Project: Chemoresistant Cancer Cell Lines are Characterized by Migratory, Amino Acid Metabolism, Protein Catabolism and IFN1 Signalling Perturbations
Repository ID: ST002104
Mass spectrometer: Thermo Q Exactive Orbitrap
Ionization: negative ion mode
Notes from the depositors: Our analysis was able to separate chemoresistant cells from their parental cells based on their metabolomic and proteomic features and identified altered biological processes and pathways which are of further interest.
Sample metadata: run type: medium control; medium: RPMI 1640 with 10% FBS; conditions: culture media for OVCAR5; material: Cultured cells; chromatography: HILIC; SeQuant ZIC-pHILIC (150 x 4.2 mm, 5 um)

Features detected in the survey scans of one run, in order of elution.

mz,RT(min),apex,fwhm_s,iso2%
134.8755,17.80,2.5e5,5,-
103.9987,17.80,1.9e5,26,-
205.8518,17.82,2.7e5,91,-
147.0295,17.82,2.1e5,42,-
381.6991,17.83,1.1e6,176,-
238.9100,17.83,3.2e5,52,-
472.6296,17.83,2.7e5,55,-
134.8473,17.85,2.0e5,15,-
192.9192,17.86,3.4e5,64,-
358.8686,17.88,2.2e5,31,-
149.0089,17.91,1.4e6,14,-
134.8838,17.91,2.6e5,26,-
132.8855,17.91,2.3e5,24,-
260.1250,17.91,1.9e5,13,-
739.4963,17.92,5.6e5,228,-
158.9437,17.94,5.7e5,77,-
216.8964,17.94,2.7e5,11,-
118.9983,17.95,1.1e6,13,-
260.8919,17.95,3.3e5,59,-
314.6945,17.97,9.4e5,87,-
198.1053,17.97,2.8e5,10,-
232.7439,18.01,2.9e5,47,-
114.9052,18.03,1.9e5,5,-
295.7678,18.04,5.2e5,106,-
187.0244,18.04,2.2e5,16,-
293.7695,18.06,3.0e5,133,-
107.9337,18.09,7.1e5,245,-
254.8751,18.09,2.1e5,74,-
205.0351,18.12,4.4e5,17,-
194.8763,18.14,2.2e5,9,-
434.5528,18.15,6.2e5,86,-
278.7967,18.15,2.4e5,24,-
232.7946,18.15,2.0e5,6,-
383.6970,18.18,2.4e6,176,-
338.6519,18.18,5.3e5,83,-
524.4607,18.18,4.2e5,62,-
261.0070,18.18,4.0e5,17,-
628.3522,18.18,2.8e5,44,-
234.7364,18.18,2.4e5,5,-
156.9428,18.20,3.3e5,50,-
232.7247,18.20,2.4e5,9,-
145.0561,18.20,2.1e5,11,-
528.4558,18.23,2.4e6,80,-
430.5576,18.23,1.2e6,160,-
321.6961,18.23,5.7e5,158,-
204.8376,18.23,3.9e5,133,-
224.9155,18.23,2.9e5,60,-
536.4462,18.24,4.1e5,65,-
159.8865,18.26,6.4e5,52,-
678.4988,18.26,2.0e5,50,-
209.0299,18.26,2.0e5,22,-
232.7828,18.27,4.3e5,26,-
134.8758,18.27,3.2e5,11,-
234.7856,18.27,2.9e5,14,-
132.8573,18.27,2.8e5,6,-
205.8651,18.27,2.3e5,33,-
118.9334,18.27,1.9e5,16,-
192.8786,18.29,2.8e5,48,-
218.7927,18.30,1.4e6,171,-
316.6916,18.30,4.7e5,80,-
172.9576,18.32,3.6e5,32,-
194.8337,18.32,2.5e5,57,-
225.1605,18.33,2.3e6,278,-
385.6950,18.33,2.0e6,172,-
161.8842,18.33,4.4e5,57,-
189.8643,18.33,3.7e5,171,-
436.5506,18.33,2.7e5,17,-
203.8536,18.33,2.2e5,53,-
526.4583,18.35,1.3e6,75,-
534.4486,18.35,9.8e5,82,-
432.5551,18.35,9.6e5,88,-
297.7652,18.35,3.8e5,84,-
630.3498,18.35,2.3e5,65,-
259.7825,18.35,2.2e5,66,-
222.9144,18.35,1.9e5,31,-
532.4510,18.36,1.9e6,80,-
428.5598,18.36,8.0e5,83,-
310.6983,18.38,4.2e5,66,-
152.9268,18.38,3.4e5,78,-
407.6562,18.38,2.0e5,15,-
160.8489,18.38,1.8e5,60,-
96.9353,18.42,1.2e6,94,-
98.9336,18.42,6.0e5,75,-
301.7323,18.42,1.9e5,46,-
632.3477,18.44,2.2e5,36,-
226.7991,18.44,2.0e5,31,-
305.7279,18.47,2.7e5,81,-
234.7367,18.47,2.1e5,5,-
232.7318,18.47,2.1e5,24,-
626.3543,18.48,2.2e5,36,-
189.0401,18.48,2.2e5,11,-
189.0038,18.52,2.5e5,15,-
206.8357,18.53,4.4e5,161,-
232.8018,18.53,2.7e5,21,-
134.8763,18.53,2.5e5,21,-
262.9528,18.53,2.4e5,9,-
159.0659,18.53,1.9e5,33,-
203.8663,18.53,1.9e5,26,-
196.8316,18.55,2.8e5,44,-
232.7182,18.55,1.9e5,15,-
188.8838,18.56,9.0e5,9,-
190.8813,18.56,2.2e5,9,-
186.8861,18.58,1.1e6,10,-
210.9719,18.58,2.5e5,9,-
186.9647,18.58,2.3e5,8,-
88.9878,18.59,1.3e6,11,-
303.7301,18.59,3.5e5,78,-
452.3313,18.59,3.5e5,57,-
221.9507,18.61,1.9e5,16,-
293.1755,18.64,4.1e5,228,-
87.0083,18.65,5.9e5,5,-
98.9336,18.65,5.9e5,20,-
145.0561,18.65,1.9e5,10,-
267.7475,18.67,2.1e5,26,-
332.6384,18.67,2.0e5,43,-
157.1230,18.67,1.9e5,46,-
191.0550,18.68,4.3e5,11,-
426.5621,18.68,2.5e5,58,-
203.8537,18.68,2.0e5,4,-
444.9674,18.70,6.8e5,7,-
372.9703,18.70,5.1e5,6,-
446.9656,18.70,3.9e5,5,-
392.8091,18.70,2.5e5,7,-
292.9125,18.71,1.2e6,8,-
87.0083,18.71,1.2e6,23,-
386.8160,18.71,1.0e6,9,-
390.8112,18.71,7.9e5,10,-
213.0008,18.71,4.7e5,11,-
383.0454,18.71,2.5e5,5,-
129.0191,18.73,1.9e6,15,-
388.8138,18.73,1.2e6,11,-
246.9766,18.73,5.9e5,13,-
212.9891,18.73,5.7e5,11,-
147.0296,18.73,2.7e5,25,-
191.0337,18.74,9.6e5,23,-
230.9992,18.74,6.8e5,14,-
391.0321,18.74,5.8e5,13,-
252.9319,18.74,4.5e5,10,-
310.9685,18.74,4.4e5,12,-
272.9048,18.74,4.2e5,16,-
95.0060,18.74,3.6e5,14,-
191.0427,18.76,6.6e5,9,-
85.0292,18.76,5.6e5,8,-
293.9967,18.76,4.4e5,9,-
350.9080,18.76,4.2e5,7,-
352.9062,18.76,2.7e5,15,-
208.8335,18.76,2.1e5,81,-
332.6801,18.76,2.0e5,15,-
190.9883,18.77,7.3e5,10,-
254.9293,18.77,3.0e5,16,-
105.9356,18.79,1.5e6,278,-
270.9072,18.79,5.6e5,14,-
176.9165,18.79,4.2e5,12,-
424.9019,18.79,2.4e5,7,-
326.9334,18.79,2.4e5,10,-
192.3627,18.79,2.3e5,9,-
256.9284,18.79,2.3e5,13,-
216.9090,18.80,2.1e6,15,-
175.0245,18.80,3.5e5,15,-
194.8961,18.80,2.2e5,11,-
101.0241,18.80,2.2e5,39,-
194.0270,18.80,2.0e5,16,-
180.9421,18.80,1.9e5,14,-
176.8170,18.80,1.9e5,28,-
196.9314,18.82,9.8e5,10,-
198.8535,18.82,2.9e5,12,-
232.8733,18.82,2.8e5,13,-
434.8266,18.82,2.1e5,10,-
450.7941,18.82,2.0e5,8,-
232.8834,18.82,1.9e5,20,-
152.9173,18.83,8.5e5,13,-
195.9258,18.83,8.1e5,11,-
336.8584,18.83,3.7e5,13,-
218.9047,18.83,2.2e5,15,-
118.9417,18.85,1.1e6,17,-
256.8488,18.85,8.4e5,12,-
330.8407,18.85,5.2e5,9,-
176.8922,18.85,2.9e5,13,-
228.2045,18.85,2.1e5,92,-
98.9556,18.87,1.5e6,12,-
314.8761,18.87,9.2e5,9,-
292.8947,18.87,4.6e5,9,-
174.9370,18.87,4.0e5,14,-
412.8450,18.87,2.8e5,10,-
254.8931,18.87,2.1e5,6,-
203.8695,18.87,2.0e5,5,-
196.8558,18.88,1.2e6,12,-
161.0452,18.88,2.4e5,24,-
190.9903,18.90,5.4e5,5,-
258.8466,18.90,4.5e5,11,-
232.7242,18.90,3.2e5,6,-
628.3523,18.90,2.5e5,21,-
134.8473,18.90,2.3e5,9,-
134.8843,18.90,2.2e5,8,-
114.9047,18.90,2.1e5,10,-
234.7215,18.90,2.1e5,6,-
203.8536,18.91,2.1e5,5,-
232.7949,18.91,1.9e5,7,-
216.9185,18.93,2.7e5,10,-
209.8274,18.94,1.9e6,222,-
